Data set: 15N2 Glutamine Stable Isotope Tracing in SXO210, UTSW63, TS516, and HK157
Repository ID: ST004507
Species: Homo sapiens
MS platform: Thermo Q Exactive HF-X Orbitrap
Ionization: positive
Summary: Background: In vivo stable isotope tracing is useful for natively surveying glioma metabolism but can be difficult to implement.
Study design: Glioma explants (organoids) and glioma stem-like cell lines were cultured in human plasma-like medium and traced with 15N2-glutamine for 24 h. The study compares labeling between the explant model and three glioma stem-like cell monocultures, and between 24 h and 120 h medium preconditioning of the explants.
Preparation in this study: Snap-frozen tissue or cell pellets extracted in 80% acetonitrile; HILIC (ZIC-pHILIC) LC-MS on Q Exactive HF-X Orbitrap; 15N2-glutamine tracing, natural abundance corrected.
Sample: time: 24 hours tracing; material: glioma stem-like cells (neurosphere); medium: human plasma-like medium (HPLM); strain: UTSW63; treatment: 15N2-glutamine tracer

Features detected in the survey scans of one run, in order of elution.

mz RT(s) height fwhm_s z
118.064 550 2.2e4 8 -
283.017 551 1.0e5 8 -
322.908 551 7.6e4 84 -
321.912 551 2.7e4 15 -
195.961 551 2.6e4 40 -
342.955 551 2.1e4 7 -
120.966 551 2.1e4 9 -
83.049 551 1.8e4 9 -
304.999 552 6.8e4 7 -
320.973 552 4.0e4 8 -
450.016 552 3.7e4 14 -
167.110 552 2.4e4 26 -
235.080 552 2.0e4 25 -
96.921 553 1.2e5 83 -
428.034 553 1.1e5 15 -
426.882 553 3.0e4 12 -
109.101 553 2.7e4 27 -
517.901 553 2.3e4 12 -
200.967 553 2.3e4 12 -
374.036 553 2.2e4 27 -
340.880 553 2.0e4 20 -
88.050 555 1.6e5 191 1
243.143 555 4.0e4 14 -
223.945 555 3.5e4 26 -
352.116 555 3.2e4 8 -
534.872 555 2.3e4 19 -
89.086 555 2.0e4 49 -
124.058 555 1.9e4 14 -
194.153 555 1.9e4 8 -
305.016 556 1.2e5 11 -
177.951 556 2.8e4 53 -
354.856 556 2.7e4 27 -
118.110 556 2.2e4 20 -
348.980 556 2.0e4 7 -
349.006 557 1.6e5 12 -
370.988 557 2.9e4 8 -
122.089 557 2.8e4 28 -
175.118 557 2.5e4 21 -
118.064 557 2.3e4 12 -
126.021 557 2.2e4 11 -
416.859 557 2.1e4 22 -
242.641 558 1.2e5 15 -
142.947 558 9.4e4 39 -
180.903 558 7.1e4 40 -
437.131 558 5.2e4 13 -
386.962 558 3.5e4 9 -
408.943 558 3.0e4 13 -
390.009 558 1.8e4 25 -
112.895 559 7.3e4 82 -
164.929 559 6.3e4 57 -
326.998 559 5.1e4 13 -
484.274 559 2.8e4 15 -
342.972 559 2.4e4 11 -
178.986 559 2.0e4 20 -
138.029 561 1.2e5 13 -
156.040 561 5.5e4 8 -
246.921 561 2.2e4 11 -
210.997 561 2.2e4 35 -
220.924 562 4.5e4 43 -
187.024 562 3.8e4 14 -
380.867 562 2.8e4 16 -
337.886 562 2.7e4 26 -
217.081 562 2.3e4 13 -
206.966 563 4.7e4 7 -
193.996 563 4.0e4 14 -
518.898 563 3.3e4 72 -
190.992 563 2.8e4 8 -
459.113 563 2.6e4 12 -
202.885 563 2.5e4 39 -
107.966 563 2.4e4 19 -
276.195 563 2.4e4 16 -
268.103 563 2.1e4 21 -
289.946 563 2.1e4 18 -
177.040 563 2.1e4 9 -
404.174 563 2.0e4 22 -
263.086 564 1.9e5 28 1
136.061 564 1.4e5 15 -
427.093 564 1.0e5 11 1
312.980 564 4.9e4 12 -
449.074 564 4.1e4 11 -
297.007 564 3.8e4 13 -
178.022 564 2.9e4 26 -
465.049 564 2.2e4 6 -
179.987 564 2.0e4 29 -
290.999 565 2.1e5 13 -
251.991 565 8.2e4 13 -
257.999 565 4.0e4 14 -
273.972 565 3.4e4 16 -
236.898 565 2.9e4 43 -
178.035 565 2.7e4 32 -
307.025 565 2.6e4 25 -
149.059 565 2.4e4 22 -
305.898 565 2.3e4 7 -
275.025 566 2.4e5 13 -
236.017 566 1.1e5 13 -
204.051 566 6.5e4 14 -
306.972 568 5.4e4 15 -
122.073 568 2.8e4 21 -
368.028 568 2.3e4 22 -
426.882 568 2.0e4 7 -
85.028 568 2.0e4 7 -
158.921 569 6.4e4 48 -
328.955 569 2.6e4 12 -
307.050 569 2.6e4 28 -
214.035 569 2.2e4 18 -
282.887 569 2.1e4 23 -
131.117 569 1.8e4 30 -
172.115 570 2.3e4 29 -
178.992 571 5.5e4 9 -
194.966 571 5.0e4 6 -
216.947 571 3.7e4 6 -
122.087 571 2.9e4 49 -
112.075 571 2.3e4 29 -
143.106 571 2.0e4 14 -
257.966 571 1.9e4 8 -
400.886 572 3.5e4 54 -
323.024 572 2.3e4 28 -
441.859 572 2.0e4 16 -
97.028 573 1.5e5 12 -
605.015 573 5.6e4 12 -
584.086 573 5.5e4 13 -
208.934 573 3.4e4 8 -
200.974 573 3.0e4 8 -
664.953 573 2.4e4 8 -
293.096 573 2.4e4 15 -
141.065 573 2.2e4 36 -
426.989 575 1.8e5 12 1
611.023 575 1.4e5 11 1
442.963 575 7.3e4 11 -
648.978 575 7.1e4 11 -
80.954 575 2.6e4 49 -
239.148 575 2.3e4 29 -
92.057 575 2.1e4 21 -
136.061 576 1.5e5 15 -
589.041 576 1.4e5 11 1
626.997 576 9.8e4 11 -
633.005 576 7.0e4 11 -
422.034 576 5.3e4 12 -
73.076 576 3.0e4 4 -
352.053 576 2.9e4 50 -
432.083 576 2.7e4 15 -
316.858 576 2.3e4 23 -
77.071 576 2.0e4 18 -
412.888 577 2.3e4 67 -
339.882 577 2.2e4 34 -
281.050 577 2.0e4 20 -
148.096 577 1.9e4 20 -
283.018 578 4.8e4 12 -
354.856 578 2.9e4 47 -
139.987 578 2.4e4 26 -
292.934 578 2.1e4 39 -
78.956 578 2.0e4 15 -
305.000 579 2.4e4 8 -
127.039 579 2.3e4 7 -
340.880 579 2.2e4 35 -
449.113 579 1.9e4 12 -
299.060 580 2.1e4 26 -
234.917 580 2.0e4 49 -
382.875 582 5.7e4 26 1
390.981 582 4.9e4 16 -
396.841 582 2.5e4 55 -
442.856 582 2.3e4 20 -
124.058 582 1.9e4 11 -
304.898 583 1.2e5 52 -
375.222 583 1.2e5 9 1
338.883 583 1.1e5 82 -
196.877 583 3.3e4 38 -
174.895 583 2.7e4 18 -
188.115 583 2.5e4 14 -
296.102 583 2.4e4 34 -
216.978 583 1.9e4 19 -
80.948 584 1.2e5 49 -
277.102 584 8.6e4 9 -
167.048 584 3.3e4 7 -
323.908 584 2.0e4 20 -
298.993 584 1.9e4 14 -
122.106 585 6.3e4 27 -
336.846 585 3.3e4 80 -
313.112 585 2.2e4 18 -
264.010 585 1.9e4 43 -
107.966 586 2.2e4 15 -
360.864 586 2.2e4 52 -
87.044 586 2.0e4 13 -
378.899 586 1.9e4 7 -
144.023 586 1.9e4 12 -
266.865 587 4.3e4 20 -
168.945 587 3.8e4 55 -
321.912 587 2.6e4 49 -
282.838 587 2.3e4 23 -
382.846 587 2.0e4 27 -
188.907 587 2.0e4 13 -
398.849 590 6.1e4 81 1
138.066 590 2.7e4 41 -
290.883 590 2.2e4 14 -
356.854 590 2.1e4 11 -
299.977 590 2.0e4 40 -
534.872 590 2.0e4 9 -
328.160 590 1.9e4 25 -
224.062 590 1.9e4 29 -
416.859 590 1.9e4 18 -
260.906 591 4.9e4 46 -
122.074 591 2.7e4 15 -
404.857 592 2.5e4 15 -
156.980 592 2.4e4 36 -
114.892 592 2.3e4 72 -
160.060 592 2.2e4 25 -
136.061 593 1.9e5 11 -
103.086 593 8.5e4 66 -
340.079 593 7.4e4 8 -
227.063 593 3.1e4 19 -
362.061 593 2.9e4 9 -
351.018 593 2.4e4 5 -
205.081 593 2.3e4 22 -
651.112 595 6.2e4 11 -
125.107 595 3.5e4 65 -
717.058 595 3.1e4 8 -
130.061 595 3.1e4 59 -
658.124 595 2.3e4 8 -
573.947 596 6.3e4 13 -
251.053 596 5.0e4 14 -
307.082 596 3.6e4 8 -
590.009 596 2.9e4 18 -
204.097 596 2.5e4 16 -
337.103 596 2.4e4 6 -
701.083 596 1.8e4 5 -
209.164 596 1.8e4 20 -
635.138 597 2.0e5 11 1
140.001 597 1.0e5 38 -
589.948 597 6.4e4 12 -
673.094 597 4.7e4 12 -
695.076 597 4.4e4 11 -
649.928 597 4.1e4 14 -
611.902 597 4.1e4 13 -
252.047 597 3.8e4 9 -
82.052 597 3.7e4 15 -
611.974 597 3.2e4 16 -
118.065 597 3.0e4 18 -
484.114 597 2.9e4 11 -
693.894 597 2.6e4 8 -
573.933 598 8.6e4 15 1
657.120 598 8.1e4 11 -
671.910 598 5.6e4 13 -
346.046 598 5.4e4 9 -
567.967 598 5.3e4 11 -
679.102 598 3.8e4 12 -
633.956 598 3.6e4 12 -
637.114 598 2.6e4 7 -
545.957 599 2.2e5 15 -
551.965 599 2.0e5 15 1
140.985 599 1.8e5 45 -
567.926 599 1.7e5 14 1
570.996 599 1.4e5 15 1
589.007 599 1.0e5 13 -
744.079 599 9.4e4 11 -
589.922 599 7.7e4 11 -
214.090 599 6.0e4 19 -
611.931 599 5.2e4 15 -
595.928 599 3.6e4 14 -
583.913 599 3.3e4 6 -
627.946 599 3.2e4 12 -
73.076 599 2.8e4 9 -
174.895 599 2.3e4 9 -
591.004 599 2.1e4 12 -
239.105 599 2.0e4 25 -
290.883 599 2.0e4 20 -
567.939 600 1.5e5 14 -
213.097 600 1.1e5 42 -
552.954 600 7.6e4 13 -
589.907 600 7.5e4 16 1
172.975 600 7.3e4 23 -
586.973 600 6.4e4 14 -
403.130 600 4.9e4 11 -
293.097 600 3.5e4 12 -
687.885 600 3.5e4 18 -
167.996 600 3.3e4 67 -
96.927 600 3.1e4 39 -
710.032 600 2.8e4 9 -
129.102 600 2.2e4 16 -
562.341 600 2.2e4 12 -
300.859 600 2.2e4 59 -
412.963 600 2.0e4 46 -
122.106 602 5.9e4 29 -
553.949 602 5.0e4 14 -
90.074 602 4.3e4 23 -
107.966 602 3.3e4 19 -
341.016 602 2.9e4 57 -
151.096 602 2.9e4 15 -
627.876 602 2.7e4 11 -
461.899 602 2.6e4 21 -
605.894 602 2.6e4 13 -
627.904 602 2.4e4 12 -
315.969 602 2.0e4 7 -
218.936 602 2.0e4 18 -
339.883 602 1.9e4 31 -
122.056 603 6.0e4 19 -
224.838 603 5.3e4 32 -
200.102 603 2.7e4 8 -
306.857 603 2.6e4 8 -
230.247 603 2.4e4 8 -
156.990 603 2.4e4 36 -
397.853 603 2.4e4 5 -
241.091 603 2.3e4 11 -
156.113 603 2.2e4 12 -
170.117 603 2.0e4 12 -
202.885 603 1.9e4 8 -
294.876 604 4.4e4 84 -
240.039 604 2.9e4 19 -
364.865 604 2.7e4 57 -
359.006 604 2.0e4 15 -
171.131 604 1.9e4 15 -
244.932 605 5.2e4 84 -
426.883 605 2.6e4 13 -
139.987 605 2.4e4 32 -
80.954 605 2.3e4 9 -
153.980 605 2.0e4 16 -
74.097 606 6.4e4 14 -
118.065 606 3.3e4 6 -
340.949 606 2.8e4 26 -
122.073 606 2.7e4 38 -
307.025 606 2.1e4 38 -
404.857 606 2.0e4 13 -
72.081 607 8.4e4 67 -
420.831 607 2.9e4 54 -
180.941 607 2.7e4 11 -
353.954 607 2.4e4 6 -
274.273 607 2.3e4 8 -
115.086 607 2.2e4 7 -
166.051 607 2.0e4 7 -
207.017 609 6.7e4 121 -
252.048 609 3.5e4 19 -
98.918 609 3.5e4 74 -
240.093 609 3.1e4 61 -
160.096 609 2.5e4 77 -
91.094 609 2.3e4 6 -
156.980 609 2.2e4 22 -
299.060 609 2.1e4 20 -
184.919 610 6.1e4 62 -
454.813 610 3.1e4 27 -
342.854 610 2.5e4 40 -
484.827 610 2.3e4 18 -
375.901 610 2.2e4 9 -
558.787 610 2.1e4 36 -
375.007 611 5.9e4 84 -
122.087 611 3.8e4 14 -
438.840 611 2.8e4 36 -
193.133 611 2.7e4 59 -
382.846 611 2.6e4 14 -
234.909 611 2.5e4 74 -
344.891 611 2.2e4 16 -
305.898 611 2.0e4 16 -
292.935 612 2.9e4 8 -
77.071 612 2.3e4 34 -
175.118 612 2.2e4 52 -
134.044 612 2.1e4 16 -
94.045 612 2.1e4 13 -
122.084 613 7.7e4 18 -
224.907 613 2.9e4 22 -
334.960 613 2.6e4 43 -
118.064 613 2.4e4 6 -
326.880 613 2.0e4 19 -
367.910 614 2.3e4 40 -
396.914 614 2.3e4 16 -
357.925 614 2.2e4 7 -
115.050 614 1.9e4 21 -
468.853 616 8.0e4 50 -
146.925 616 5.5e4 26 -
267.062 616 2.9e4 7 -
396.841 616 2.7e4 14 -
370.120 616 2.3e4 31 -
360.864 616 2.0e4 21 -
337.886 617 2.9e4 32 -
230.915 617 2.9e4 4 -
234.917 617 2.5e4 36 -
219.026 617 2.3e4 23 -
328.159 617 2.1e4 55 -
391.959 617 2.0e4 21 -
452.879 618 1.0e5 27 -
278.902 618 5.7e4 11 -
311.943 618 3.5e4 29 -
400.885 618 3.2e4 21 -
90.074 618 2.9e4 9 -
200.967 618 2.5e4 26 -
340.880 618 2.4e4 11 -
115.094 619 3.3e4 20 -
416.859 619 2.6e4 23 -
102.055 620 8.6e4 16 -
104.107 620 8.5e4 6 -
393.024 620 3.5e4 7 -
296.101 620 2.8e4 14 -
299.977 620 2.4e4 14 -
387.016 622 1.4e5 9 -
254.979 622 5.7e4 34 -
402.990 622 5.5e4 8 -
408.997 622 5.4e4 8 -
156.948 622 3.9e4 9 -
424.972 622 3.8e4 6 -
188.896 622 2.9e4 6 -
143.106 622 2.5e4 26 -
268.103 622 2.5e4 11 -
142.086 622 2.5e4 14 -
